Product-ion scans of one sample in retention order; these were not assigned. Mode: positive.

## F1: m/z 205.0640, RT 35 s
MAJOR, 30-100% | 97.004,97.010,97.016,104.110,113.962,114.118,118.080,119.097,183.087
MODERATE, 10-30% | 105.058

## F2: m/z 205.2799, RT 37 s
MAJOR, 30-100% | 97.023,97.029,104.097,104.103,104.110,104.116,105.110,105.117,126.050,126.057

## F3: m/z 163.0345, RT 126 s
MAJOR, 30-100% | 104.052,116.053,117.026,123.038

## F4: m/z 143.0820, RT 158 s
MAJOR, 30-100% | 103.043,103.050,103.056,128.054,128.061,128.069,128.076

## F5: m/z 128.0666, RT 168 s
MAJOR, 30-100% | 125.153

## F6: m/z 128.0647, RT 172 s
MAJOR, 30-100% | 98.215,98.221,98.227,125.096

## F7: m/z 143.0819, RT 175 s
MAJOR, 30-100% | 115.049,128.061

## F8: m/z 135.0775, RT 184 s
MAJOR, 30-100% | 125.153

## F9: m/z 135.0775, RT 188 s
MAJOR, 30-100% | 116.046,116.053,116.060

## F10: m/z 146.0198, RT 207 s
MAJOR, 30-100% | 115.036,115.043,115.049,115.056,133.002,133.010,133.017

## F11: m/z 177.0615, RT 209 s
MAJOR, 30-100% | 115.022,115.049,116.060,127.064,128.061,129.062
MODERATE, 10-30% | 103.050,105.071,146.029,155.051

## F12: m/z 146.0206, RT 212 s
MAJOR, 30-100% | 115.049,115.056,115.063,129.055,129.062,129.070,129.077

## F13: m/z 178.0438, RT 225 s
MAJOR, 30-100% | 104.045,105.058,106.070,115.056,116.060,128.054,132.030,133.068,135.039,155.051

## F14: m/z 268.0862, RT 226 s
MAJOR, 30-100% | 105.058,117.068,129.070,131.047,132.037,144.078,155.083,197.059,224.066,253.079

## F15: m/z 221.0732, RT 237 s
MAJOR, 30-100% | 105.071,115.056,128.061,129.070,131.047
MODERATE, 10-30% | 102.124,116.053,117.068,126.036,130.067

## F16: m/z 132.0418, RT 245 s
MAJOR, 30-100% | 125.096

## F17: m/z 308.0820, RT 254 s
MAJOR, 30-100% | 98.057,98.064,105.026,120.055,120.062,120.069,217.068,221.072,227.971,227.981

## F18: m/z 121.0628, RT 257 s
MAJOR, 30-100% | 110.972

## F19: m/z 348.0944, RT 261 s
MAJOR, 30-100% | 95.050,105.026,105.032,105.039,107.040,107.046,107.053,109.060,234.091,234.101

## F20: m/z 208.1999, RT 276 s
MAJOR, 30-100% | 105.065,115.056,117.068,128.047,131.076,137.002,142.081,152.061,161.136
MODERATE, 10-30% | 98.039

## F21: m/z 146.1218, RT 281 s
MAJOR, 30-100% | 125.096

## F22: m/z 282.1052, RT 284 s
MAJOR, 30-100% | 120.027,128.061,195.076,208.059,219.065,222.084,236.068,250.077,266.063,267.079

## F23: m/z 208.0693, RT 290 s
MAJOR, 30-100% | 95.043,95.050,103.050,105.065,109.093,119.083,128.061,137.113
MODERATE, 10-30% | 132.045,180.075

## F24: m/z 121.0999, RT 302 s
MAJOR, 30-100% | 104.227

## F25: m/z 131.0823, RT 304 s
MAJOR, 30-100% | 125.110

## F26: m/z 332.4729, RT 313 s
MAJOR, 30-100% | 113.028,113.035,113.042,146.052,146.060,171.113,173.054,173.062,173.071,173.079

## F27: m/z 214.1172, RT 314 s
MAJOR, 30-100% | 100.959,100.965,109.100,129.055,129.062,129.069,146.075,153.065,153.073,156.089

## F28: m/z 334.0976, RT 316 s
MAJOR, 30-100% | 119.083,141.060,157.058,165.012,169.067,185.052,186.064,203.069,263.087,292.081

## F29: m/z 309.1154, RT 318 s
MAJOR, 30-100% | 105.032,107.086,117.068,120.034,121.059,130.060,135.076,164.100,181.091,266.083

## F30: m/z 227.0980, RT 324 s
MAJOR, 30-100% | 128.054,143.082,153.065,155.075,156.097,165.069,167.074
MODERATE, 10-30% | 97.073,109.100,152.053

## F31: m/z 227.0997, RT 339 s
MAJOR, 30-100% | 96.941,97.963,106.030,131.083,141.075,151.021,151.029,168.110,170.922,170.930

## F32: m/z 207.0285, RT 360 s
MAJOR, 30-100% | 106.070,107.086,110.097,120.076,124.104,133.010,133.098,142.020,145.109,180.092

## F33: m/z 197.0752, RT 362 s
MAJOR, 30-100% | 95.081,95.087,95.093,107.046,123.073,123.080,179.054,179.062,179.071,179.079

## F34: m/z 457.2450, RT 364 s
MAJOR, 30-100% | 105.032,105.039,109.060,159.078,261.165,261.175,261.185,411.659,411.684,411.762

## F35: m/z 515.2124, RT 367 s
MAJOR, 30-100% | 135.068,139.069,145.102,257.136,287.163,315.139,411.659,411.684,411.762,413.232

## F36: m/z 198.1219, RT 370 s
MAJOR, 30-100% | 97.098,105.032,107.053,126.935,129.069,145.064,145.102,147.021,155.059,183.087

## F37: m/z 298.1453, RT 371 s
MAJOR, 30-100% | 95.050,131.054,131.076,133.098,135.039,145.094,146.014,147.105,159.070,186.133

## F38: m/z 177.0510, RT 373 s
MAJOR, 30-100% | 105.065,111.079,119.062,128.054,129.055,131.047

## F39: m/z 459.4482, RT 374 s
MAJOR, 30-100% | 103.056,109.100,121.059,131.047,139.069,173.129,177.079,411.659,411.684,411.762

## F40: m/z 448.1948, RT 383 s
MAJOR, 30-100% | 143.074,143.082,157.058,157.066,171.071,171.080,225.084,411.658,411.684,411.762

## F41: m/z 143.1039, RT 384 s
MAJOR, 30-100% | 125.096

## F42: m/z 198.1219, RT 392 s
MAJOR, 30-100% | 168.069,169.083,182.092
MODERATE, 10-30% | 105.071,116.080,130.074,131.069,153.065,154.056,167.066

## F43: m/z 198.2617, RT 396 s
MAJOR, 30-100% | 105.071,108.054,168.086,179.071
MODERATE, 10-30% | 107.053,114.091,128.061,152.069,180.100,182.075

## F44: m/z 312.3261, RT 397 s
MAJOR, 30-100% | 101.004,101.010,101.016,102.130,105.071,120.041,121.080,135.046,143.074,146.014

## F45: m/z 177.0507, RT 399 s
MAJOR, 30-100% | 96.891,96.897,103.056,105.065,131.061

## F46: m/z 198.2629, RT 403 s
MAJOR, 30-100% | 123.073,123.080,123.087,130.082,143.104,143.112,169.083,179.054,179.062,179.071

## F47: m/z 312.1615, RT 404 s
MAJOR, 30-100% | 102.124,107.046,120.034,143.066,144.078,145.102,146.060,160.982,256.099,310.264

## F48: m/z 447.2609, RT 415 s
MAJOR, 30-100% | 121.101,135.113,159.110,179.071,191.061,201.146,379.220,397.226,411.658,411.684

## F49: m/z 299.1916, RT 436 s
MAJOR, 30-100% | 95.081,95.087,105.071,107.079,109.093,116.039,121.094,133.090,161.127,187.070

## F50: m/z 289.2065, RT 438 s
MAJOR, 30-100% | 95.081,95.087,107.086,119.090,121.101,131.076,145.102,159.110,201.038,285.165

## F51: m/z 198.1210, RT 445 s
MAJOR, 30-100% | 105.058,129.951,131.083,155.083,169.100
MODERATE, 10-30% | 128.076

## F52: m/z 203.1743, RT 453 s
MAJOR, 30-100% | 97.054,97.060,103.961,103.967,103.974,103.980
MODERATE, 10-30% | 125.110

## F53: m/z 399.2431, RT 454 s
MAJOR, 30-100% | 264.098,278.067,291.094,292.081,306.139,334.132
MODERATE, 10-30% | 288.132,307.129,310.097,319.120

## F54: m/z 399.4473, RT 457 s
MAJOR, 30-100% | 278.067,306.139
MODERATE, 10-30% | 107.086,174.091,250.077,278.151,279.074,291.094,292.092,334.143

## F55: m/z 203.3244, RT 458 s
MAJOR, 30-100% | 102.124,105.045,105.065,118.038,143.006,163.157,187.844

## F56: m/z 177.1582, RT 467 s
MAJOR, 30-100% | 97.072,103.050,104.064,129.069
MODERATE, 10-30% | 95.043,95.050,97.066,97.079,116.012,121.031

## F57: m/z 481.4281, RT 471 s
MAJOR, 30-100% | 123.073,125.096,131.039,133.061,145.094,146.098,309.102,411.658,411.684,411.762

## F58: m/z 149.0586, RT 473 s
MAJOR, 30-100% | 115.042,115.049,115.056,115.063
MODERATE, 10-30% | 115.070

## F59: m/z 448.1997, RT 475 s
MAJOR, 30-100% | 107.086,278.067,292.092,295.084,310.097,318.133,362.127,411.658,411.684,411.761

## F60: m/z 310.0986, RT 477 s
MAJOR, 30-100% | 115.056,117.019,117.026,121.080,135.076,149.053,223.088,223.097,260.734,310.097

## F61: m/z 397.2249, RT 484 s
MAJOR, 30-100% | 127.100,132.958,141.038,142.922,147.105,176.952,197.104,199.106,248.963,297.073

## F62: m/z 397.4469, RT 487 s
MAJOR, 30-100% | 151.021,158.086,168.086,201.155,260.088,265.110,276.111,287.798,288.132,316.143

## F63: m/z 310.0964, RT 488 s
MAJOR, 30-100% | 125.025,186.047,186.055,196.062,196.071,236.068,236.077,264.057,280.040,280.051

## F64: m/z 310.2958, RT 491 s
MAJOR, 30-100% | 107.079,107.086,157.090,157.098,169.092,169.100,182.100,182.109,199.142,249.074

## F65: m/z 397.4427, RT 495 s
MAJOR, 30-100% | 119.083,121.101,151.107,152.069,163.109,179.071,190.815,191.070,245.110,259.106

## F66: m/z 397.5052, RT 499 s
MAJOR, 30-100% | 95.080,95.087,109.100,124.082,141.106,165.037,165.045,168.943,191.052,221.072

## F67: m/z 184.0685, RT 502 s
MAJOR, 30-100% | 102.124
MODERATE, 10-30% | 125.096,126.964,131.010,141.952

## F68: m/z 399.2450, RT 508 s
MAJOR, 30-100% | 121.108,159.110,179.062,191.070
MODERATE, 10-30% | 133.120,158.102,175.098,214.056,225.189,333.238

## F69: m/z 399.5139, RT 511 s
MAJOR, 30-100% | 106.069,107.079,109.093,119.083,121.024,121.094,123.122,149.084,191.052,293.102

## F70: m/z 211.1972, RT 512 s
MAJOR, 30-100% | 98.045,98.051,98.057,105.026,107.086,125.096,155.035,155.059,155.899

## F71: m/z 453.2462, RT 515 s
MAJOR, 30-100% | 411.658,411.684,411.761,453.249
MODERATE, 10-30% | 153.088,153.096,292.070,292.081,295.062,311.093

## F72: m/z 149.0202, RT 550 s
MAJOR, 30-100% | 125.096

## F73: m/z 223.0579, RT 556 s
MAJOR, 30-100% | 162.963,190.991,191.000,191.008,192.001,192.010,208.994,209.003,209.012,209.022

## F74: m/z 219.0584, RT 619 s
MAJOR, 30-100% | 95.956,95.962,95.968,100.946,100.952,100.959,107.046,107.053,128.054,128.061

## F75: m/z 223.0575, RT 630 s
MAJOR, 30-100% | 98.952,103.043,109.093,114.961,119.999,170.938,191.000,192.988,210.991
MODERATE, 10-30% | 121.066

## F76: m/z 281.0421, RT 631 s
MAJOR, 30-100% | 149.022
MODERATE, 10-30% | 95.080,95.087,95.093,102.123,132.958,135.024,143.081,177.883,253.948

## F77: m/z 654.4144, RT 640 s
MAJOR, 30-100% | 196.124,214.139,411.658,411.684,411.761
MODERATE, 10-30% | 210.134,210.180,314.181,649.846,649.976

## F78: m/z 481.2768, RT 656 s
MAJOR, 30-100% | 411.658,411.684,481.279
MODERATE, 10-30% | 99.072,99.079,149.130,316.233,355.199,355.211,411.761

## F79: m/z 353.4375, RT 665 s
MAJOR, 30-100% | 95.080,95.087,95.093,96.086,97.091,97.097,97.104,109.086,224.028,224.037

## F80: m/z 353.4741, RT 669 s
MAJOR, 30-100% | 95.087,97.091,97.097,107.079,107.086,109.093,109.100,121.094,121.101,121.108

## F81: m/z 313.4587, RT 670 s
MAJOR, 30-100% | 102.123
MODERATE, 10-30% | 101.886,102.098
MINOR, 0-10% | 102.940,140.992,159.985,200.974,207.015,309.113

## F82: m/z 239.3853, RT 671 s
MAJOR, 30-100% | 102.117,111.038,139.039,143.964,189.117
MODERATE, 10-30% | 125.096,125.153

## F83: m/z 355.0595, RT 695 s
MAJOR, 30-100% | 95.074,95.080,95.087,95.093,97.066,97.072,97.091,97.097,97.104,121.101

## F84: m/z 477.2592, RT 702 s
MAJOR, 30-100% | 169.009,169.017,169.025,395.216,396.214,411.658,411.684,411.761,413.219,413.232

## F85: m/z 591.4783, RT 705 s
MAJOR, 30-100% | 109.099,339.271,339.283,339.294,411.658,411.684,411.761,577.491,577.506,577.521

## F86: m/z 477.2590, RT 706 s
MAJOR, 30-100% | 169.017,169.025,181.013,181.022,182.032,395.203,395.216,411.658,411.684,411.761

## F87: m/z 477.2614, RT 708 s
MAJOR, 30-100% | 169.017,169.025,313.191,395.228,395.241,397.188,397.201,411.658,411.684,411.761

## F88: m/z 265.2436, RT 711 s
MAJOR, 30-100% | 95.074,95.080,95.087,102.136,107.079,109.099,121.094,121.101,160.073,251.203

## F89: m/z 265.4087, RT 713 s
MAJOR, 30-100% | 95.080,95.087,95.093,107.086,107.092,135.113,135.120,142.073,201.975,201.984

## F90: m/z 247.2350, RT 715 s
MAJOR, 30-100% | 102.123,107.086
MODERATE, 10-30% | 116.060,117.067,189.983

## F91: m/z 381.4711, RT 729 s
MAJOR, 30-100% | 95.080,98.095,98.101,98.108,143.081,159.134,209.132,209.141,209.150,214.009

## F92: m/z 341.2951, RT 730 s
MAJOR, 30-100% | 95.074,95.080,95.087,95.093,109.093,109.099,109.106
MODERATE, 10-30% | 95.068,99.003,109.113

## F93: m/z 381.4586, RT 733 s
MAJOR, 30-100% | 109.099,109.106,157.090,157.098,159.102,189.108,214.000,214.009,214.018,315.195

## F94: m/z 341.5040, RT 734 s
MAJOR, 30-100% | 95.080,95.087,95.093,96.092,97.097,97.104,174.939,174.947,174.955,178.892

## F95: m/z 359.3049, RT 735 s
MAJOR, 30-100% | 95.074,95.080,95.087,95.093,99.110,99.117,111.105,111.112,111.119,111.125

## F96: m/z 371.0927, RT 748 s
MAJOR, 30-100% | 101.054,101.061,102.123,133.838,136.111,223.050,269.002,281.050,285.046,286.991

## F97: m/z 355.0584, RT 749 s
MAJOR, 30-100% | 95.074,95.080,107.066,107.072,121.108,121.115,249.956,249.966,285.004,285.014

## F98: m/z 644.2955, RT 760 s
MAJOR, 30-100% | 339.271,411.684,411.761

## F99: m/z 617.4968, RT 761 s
MAJOR, 30-100% | 123.101,329.239,339.294,393.286,411.658,411.684,411.761,613.394,614.496,615.456

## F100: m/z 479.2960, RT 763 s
MAJOR, 30-100% | 223.059,244.087,250.127,299.057,359.172,411.658,411.684,411.761
MODERATE, 10-30% | 109.093,221.090

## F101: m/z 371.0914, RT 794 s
MAJOR, 30-100% | 102.130,155.898,207.116,234.139,264.996,267.016,267.982,268.981,282.041,283.023

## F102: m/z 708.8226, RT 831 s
MAJOR, 30-100% | 252.231,276.258,348.290,411.658,411.684,411.761,482.436,649.846,649.975
MODERATE, 10-30% | 705.450

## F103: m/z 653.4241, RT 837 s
MAJOR, 30-100% | 119.082,145.170,411.658,411.684,411.761,537.342,649.845
MODERATE, 10-30% | 177.112,239.790,390.683

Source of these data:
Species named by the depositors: Fungi
MS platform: micrOTOF
Preparation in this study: Crude extracts of fungal pure cultures analysed by UPLC-HR-ESI-MS/MS on a micrOTOF instrument.
Material: crude extract of pure culture
Method: UPLC-HR-ESI-MS/MS micrOTOF
Setting: root endosphere of plants, Europe
Data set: Metabolomics-based chemotaxonomy of root endophytic fungi - UPLC-HR-ESI-MS/MS dataset
MassIVE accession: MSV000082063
